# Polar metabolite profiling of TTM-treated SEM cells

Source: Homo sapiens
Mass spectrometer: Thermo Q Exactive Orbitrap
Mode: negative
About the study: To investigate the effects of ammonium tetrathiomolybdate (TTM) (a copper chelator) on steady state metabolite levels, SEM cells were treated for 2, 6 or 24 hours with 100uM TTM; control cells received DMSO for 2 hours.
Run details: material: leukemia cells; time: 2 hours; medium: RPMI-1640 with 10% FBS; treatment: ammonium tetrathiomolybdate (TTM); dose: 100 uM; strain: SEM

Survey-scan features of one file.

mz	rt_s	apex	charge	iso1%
154.996	303	2.7e6	-	-
230.008	303	2.4e6	-	-
101.024	304	2.9e6	-	-
261.973	304	2.7e6	-	-
306.054	304	1.9e6	-	-
126.986	305	2.4e6	-	-
154.996	306	3.0e6	-	-
316.039	306	2.3e6	-	-
199.022	306	2.1e6	-	-
168.045	306	1.3e6	-	-
217.020	307	2.9e6	-	-
246.023	307	2.2e6	-	-
123.008	309	1.4e6	-	-
761.969	309	1.2e6	-	-
129.019	311	1.6e6	-	-
243.984	311	1.3e6	-	-
137.104	313	3.4e6	-	-
80.965	313	2.3e6	-	-
257.870	313	1.2e6	-	-
87.996	314	2.6e6	-	-
416.946	314	2.4e6	-	-
260.968	314	1.1e6	-	-
127.003	314	9.0e5	-	-
345.001	316	1.2e6	-	-
188.983	318	9.2e5	-	-
241.974	318	9.2e5	-	-
154.981	318	8.1e5	-	-
306.970	319	2.3e6	-	-
338.957	320	1.4e6	-	-
791.014	320	1.3e6	-	-
790.970	320	1.2e6	-	-
244.007	320	7.0e5	-	-
166.054	321	1.9e6	-	-
228.950	321	1.7e6	-	-
152.984	321	1.7e6	-	-
154.996	321	1.6e6	-	-
566.977	321	1.2e6	-	-
125.024	321	5.5e5	-	-
172.025	322	2.7e6	-	-
171.077	322	2.0e6	-	-
278.998	322	7.1e5	-	-
120.999	323	1.2e6	-	-
625.950	324	2.4e6	-	-
394.922	324	2.4e6	-	-
116.035	326	7.0e5	-	-
245.030	326	6.1e5	-	-
689.025	326	5.3e5	-	-
171.004	327	3.0e6	-	-
394.758	327	1.3e6	-	-
100.040	328	9.6e5	-	-
255.232	329	1.8e6	-	-
148.994	330	3.0e6	-	-
145.014	330	1.1e6	-	-
270.061	331	1.3e6	-	-
117.019	331	1.3e6	-	-
105.019	331	8.6e5	-	-
333.018	331	5.9e5	-	-
136.040	331	5.8e5	-	-
293.175	333	1.5e6	-	-
395.172	333	1.2e6	-	-
184.061	333	5.0e5	-	-
294.054	334	8.3e5	-	-
200.013	334	7.1e5	-	-
95.980	334	5.8e5	-	-
261.988	335	7.3e5	-	-
73.029	337	1.2e6	-	-
790.970	337	1.0e6	-	-
123.008	337	7.3e5	-	-
98.024	338	2.3e6	-	-
822.911	338	1.3e6	-	-
243.984	338	7.6e5	-	-
472.942	338	7.2e5	-	-
378.970	338	6.6e5	-	-
153.993	339	3.1e6	-	-
154.014	339	1.9e6	-	-
307.003	339	1.6e6	-	-
395.179	339	1.3e6	-	-
125.024	339	1.2e6	-	-
184.022	339	7.1e5	-	-
76.970	339	5.8e5	-	-
205.973	339	5.4e5	-	-
101.024	342	3.0e6	-	-
151.981	343	2.9e6	-	-
394.756	343	1.6e6	-	-
214.986	343	7.8e5	-	-
119.035	343	7.4e5	-	-
229.082	343	7.3e5	-	-
333.017	343	6.1e5	-	-
207.982	343	5.2e5	-	-
791.014	345	1.3e6	-	-
138.988	345	1.1e6	-	-
234.984	345	9.3e5	-	-
366.970	345	8.9e5	-	-
152.984	345	7.4e5	-	-
196.040	345	5.9e5	-	-
149.045	346	1.1e6	-	-
269.031	346	7.6e5	-	-
131.035	347	9.3e5	-	-
154.963	349	2.5e6	-	-
135.945	349	8.6e5	-	-
172.022	350	1.4e6	-	-
395.014	351	1.6e6	-	-
828.894	351	1.0e6	-	-
320.066	352	7.6e5	-	-
154.003	353	1.0e6	-	-
394.749	353	1.0e6	-	-
145.014	353	9.8e5	-	-
169.988	353	8.4e5	-	-
126.968	353	7.5e5	-	-
283.263	353	6.7e5	-	-
292.964	354	1.3e6	-	-
156.001	354	7.8e5	-	-
166.014	354	5.2e5	-	-
84.332	354	5.1e5	-	-
237.124	356	6.7e5	-	-
256.973	357	7.2e5	-	-
98.993	357	5.3e5	-	-
306.054	358	6.4e5	-	-
111.994	358	6.4e5	-	-
198.001	358	6.3e5	-	-
366.970	358	6.1e5	-	-
232.992	360	7.4e5	-	-
174.001	361	7.6e5	-	-
472.942	361	6.5e5	-	-
113.024	361	5.8e5	-	-
84.332	361	4.3e5	-	-
395.174	363	1.4e6	-	-
155.035	363	9.3e5	-	-
201.088	364	1.0e6	-	-
152.984	364	6.5e5	-	-
813.923	365	1.5e6	1	76
156.995	365	5.7e5	-	-
153.999	366	1.6e6	-	-
365.993	366	7.9e5	-	-
154.057	366	7.1e5	-	-
159.029	367	1.1e6	-	-
345.001	367	7.9e5	-	-
88.107	367	6.7e5	-	-
395.037	368	8.6e5	-	-
171.014	369	9.2e5	-	-
394.922	371	3.3e6	-	-
277.995	371	1.9e6	-	-
243.989	371	8.7e5	-	-
229.976	371	6.8e5	-	-
87.996	372	2.2e6	-	-
277.989	372	2.0e6	-	-
306.970	372	1.8e6	-	-
307.003	372	1.5e6	-	-
395.014	372	1.4e6	-	-
396.933	372	1.4e6	-	-
394.907	372	1.1e6	-	-
171.004	372	8.5e5	-	-
171.139	372	7.7e5	-	-
139.989	373	3.0e6	-	-
305.969	373	1.1e6	-	-
394.885	373	9.5e5	-	-
283.264	373	8.8e5	-	-
333.017	373	6.1e5	-	-
201.981	373	4.5e5	-	-
395.182	374	1.1e6	-	-
119.035	374	6.9e5	-	-
154.996	375	1.2e6	-	-
212.983	375	5.8e5	-	-
100.040	375	4.8e5	-	-
167.988	375	4.3e5	-	-
828.894	376	7.7e5	-	-
394.754	378	1.5e6	-	-
395.171	378	1.5e6	-	-
213.981	378	8.5e5	-	-
128.035	380	3.4e6	-	-
157.061	380	8.3e5	-	-
275.972	380	6.3e5	-	-
197.980	380	6.1e5	-	-
84.331	380	5.1e5	-	-
395.007	381	2.6e6	-	-
126.986	381	6.6e5	-	-
122.024	381	4.9e5	-	-
154.981	381	4.5e5	-	-
217.020	383	1.5e6	-	-
156.001	383	7.2e5	-	-
84.332	383	5.8e5	-	-
690.028	383	5.5e5	-	-
270.101	383	5.3e5	-	-
394.757	384	9.7e5	-	-
243.989	384	5.1e5	-	-
153.991	386	9.5e5	-	-
154.996	386	8.3e5	-	-
689.026	387	1.6e6	-	-
101.060	387	8.7e5	-	-
111.008	388	3.5e6	-	-
100.040	388	5.1e5	-	-
568.981	389	2.6e6	1	24
155.009	389	1.7e6	-	-
334.046	389	1.0e6	-	-
215.056	389	8.9e5	-	-
761.968	389	7.4e5	-	-
586.991	389	7.1e5	-	-
215.994	389	5.2e5	-	-
317.051	390	3.3e6	-	-
301.056	390	2.9e6	1	14
287.040	390	2.6e6	1	18
119.035	390	2.5e6	-	-
435.058	390	2.4e6	-	-
659.013	390	2.3e6	-	-
537.008	390	1.9e6	-	-
101.024	390	1.8e6	-	-
165.996	390	1.5e6	-	-
269.030	390	1.3e6	-	-
143.107	390	1.1e6	-	-
150.002	390	9.7e5	-	-
313.056	390	9.2e5	-	-
127.003	390	8.6e5	-	-
242.066	390	6.2e5	-	-
111.020	390	6.2e5	-	-
203.056	390	5.6e5	-	-
315.072	390	4.4e5	-	-
110.024	390	3.8e5	-	-
153.030	390	3.7e5	-	-
230.010	391	3.0e6	-	-
147.030	391	3.0e6	-	-
228.051	391	1.1e6	-	-
167.004	391	8.4e5	-	-
227.067	391	6.0e5	-	-
175.061	391	5.7e5	-	-
83.014	391	3.9e5	-	-
241.020	393	1.1e6	-	-
291.035	393	1.1e6	-	-
73.029	393	4.9e5	-	-
273.005	393	4.1e5	-	-
120.999	394	1.6e6	-	-
139.999	394	1.5e6	-	-
153.992	394	1.3e6	-	-
109.040	394	1.3e6	-	-
87.045	394	6.9e5	-	-
421.078	394	6.9e5	-	-
154.996	394	6.7e5	-	-
197.030	394	6.4e5	-	-
184.961	394	6.0e5	-	-
204.978	394	5.6e5	-	-
728.992	394	5.3e5	-	-
199.990	394	5.2e5	-	-
834.900	394	4.3e5	-	-
259.065	394	3.9e5	-	-
157.123	395	1.3e6	-	-
273.061	395	1.0e6	-	-
116.035	395	6.8e5	-	-
262.056	395	3.1e5	-	-
365.052	396	1.8e6	-	-
463.089	396	1.3e6	-	-
439.036	396	8.7e5	-	-
246.022	396	7.3e5	-	-
290.056	396	7.0e5	-	-
277.073	396	6.2e5	-	-
378.970	396	5.9e5	-	-
141.019	396	5.0e5	-	-
517.012	396	4.9e5	-	-
671.013	396	4.9e5	-	-
292.010	396	4.9e5	-	-
122.024	396	4.7e5	-	-
345.046	396	4.1e5	-	-
183.041	396	3.9e5	-	-
285.024	396	3.4e5	-	-
320.067	397	8.2e5	-	-
731.034	397	7.9e5	-	-
426.953	397	6.0e5	-	-
194.038	397	5.2e5	-	-
403.068	397	5.0e5	-	-
246.066	397	4.9e5	-	-
279.071	397	3.7e5	-	-
114.019	397	3.4e5	-	-
258.061	398	3.1e6	-	-
201.040	398	2.6e6	1	12
247.062	398	1.6e6	-	-
108.045	398	1.2e6	-	-
379.068	398	8.5e5	-	-
217.052	398	7.3e5	-	-
409.079	398	7.2e5	-	-
479.083	398	6.1e5	-	-
395.178	398	5.6e5	-	-
219.014	398	4.9e5	-	-
316.067	398	3.9e5	-	-
780.949	398	3.3e5	-	-
291.052	400	2.7e6	1	15
146.046	400	2.5e6	-	-
321.063	400	2.3e6	1	14
391.069	400	1.5e6	-	-
465.068	400	1.4e6	-	-
507.079	400	1.3e6	-	-
151.981	400	1.2e6	-	-
261.042	400	1.1e6	-	-
260.986	400	1.1e6	-	-
172.957	400	8.9e5	-	-
395.062	400	8.8e5	-	-
306.054	400	8.7e5	-	-
427.939	400	7.7e5	-	-
139.003	400	7.3e5	-	-
129.092	400	7.2e5	-	-
275.004	400	6.2e5	-	-
433.079	400	5.2e5	-	-
381.085	400	4.5e5	-	-
390.074	400	4.5e5	-	-
318.054	400	4.4e5	-	-
102.019	400	4.3e5	-	-
449.074	400	4.2e5	-	-
115.003	400	4.1e5	-	-
537.089	400	4.0e5	-	-
405.084	400	3.5e5	-	-
284.077	400	3.2e5	-	-
275.040	401	3.2e6	1	17
329.051	401	1.4e6	-	-
208.054	401	6.0e5	-	-
123.008	401	5.6e5	-	-
204.051	401	5.3e5	-	-
141.030	401	4.8e5	-	-
598.990	401	4.6e5	-	-
357.046	401	4.4e5	-	-
187.025	402	2.5e6	-	-
168.030	402	8.5e5	-	-
156.030	402	8.1e5	-	-
397.025	402	7.5e5	-	-
187.042	402	5.6e5	-	-
387.820	402	5.4e5	-	-
261.024	402	4.5e5	-	-
169.098	402	3.5e5	-	-
285.061	402	3.2e5	-	-
389.819	402	2.9e5	-	-
381.969	402	2.8e5	-	-
401.072	402	2.8e5	-	-
289.029	402	2.6e5	-	-
161.035	402	2.4e5	-	-
126.905	403	1.4e6	-	-
115.076	403	1.2e6	-	-
151.040	403	3.7e5	-	-
127.003	404	8.1e5	-	-
95.014	404	4.3e5	-	-
322.979	404	3.1e5	-	-
82.030	404	2.5e5	-	-
255.050	404	2.0e5	-	-
202.040	405	7.1e5	-	-
220.046	405	4.4e5	-	-
137.035	405	3.2e5	-	-
139.051	405	3.2e5	-	-
111.045	405	2.8e5	-	-
128.010	405	2.2e5	-	-
203.036	407	3.0e6	1	12
172.029	407	9.4e5	-	-
289.037	407	9.3e5	-	-
362.041	407	5.2e5	-	-
389.053	407	4.4e5	-	-
462.056	407	3.3e5	-	-
270.101	407	3.3e5	-	-
218.038	407	3.2e5	-	-
136.040	407	3.2e5	-	-
169.050	407	2.2e5	-	-
210.041	407	2.0e5	-	-
173.026	408	3.4e6	1	7
265.056	408	2.7e6	1	11
155.046	408	2.0e6	-	-
556.981	408	2.0e6	1	25
203.019	408	1.7e6	-	-
198.040	408	1.1e6	-	-
419.063	408	1.0e6	-	-
525.008	408	8.4e5	-	-
355.051	408	5.7e5	-	-
397.062	408	5.0e5	-	-
166.014	408	4.5e5	-	-
96.009	408	3.2e5	-	-
361.041	408	3.2e5	-	-
554.983	409	7.5e5	-	-
376.057	409	5.7e5	-	-
146.025	409	3.7e5	-	-
246.013	409	2.7e5	-	-
377.053	410	1.9e6	-	-
132.030	410	7.2e5	-	-
379.978	410	5.6e5	-	-
127.076	410	4.4e5	-	-
192.981	410	3.9e5	-	-
323.025	411	2.1e6	1	13
361.057	411	1.5e6	-	-
463.053	411	1.1e6	-	-
304.048	411	5.8e5	-	-
401.053	411	4.0e5	-	-
332.042	411	3.9e5	-	-
408.095	411	3.4e5	-	-
378.084	411	2.2e5	-	-
108.004	411	2.1e5	-	-
276.053	412	2.6e6	-	-
363.037	412	1.7e6	-	-
71.014	412	1.7e6	-	-
171.066	412	1.4e6	-	-
330.015	412	1.4e6	-	-
244.014	412	1.1e6	-	-
433.043	412	7.9e5	-	-
153.019	412	6.1e5	-	-
332.030	412	6.0e5	-	-
393.095	412	5.7e5	-	-
505.063	412	5.3e5	-	-
393.067	412	3.7e5	-	-
161.002	412	3.1e5	-	-
335.089	412	3.0e5	-	-
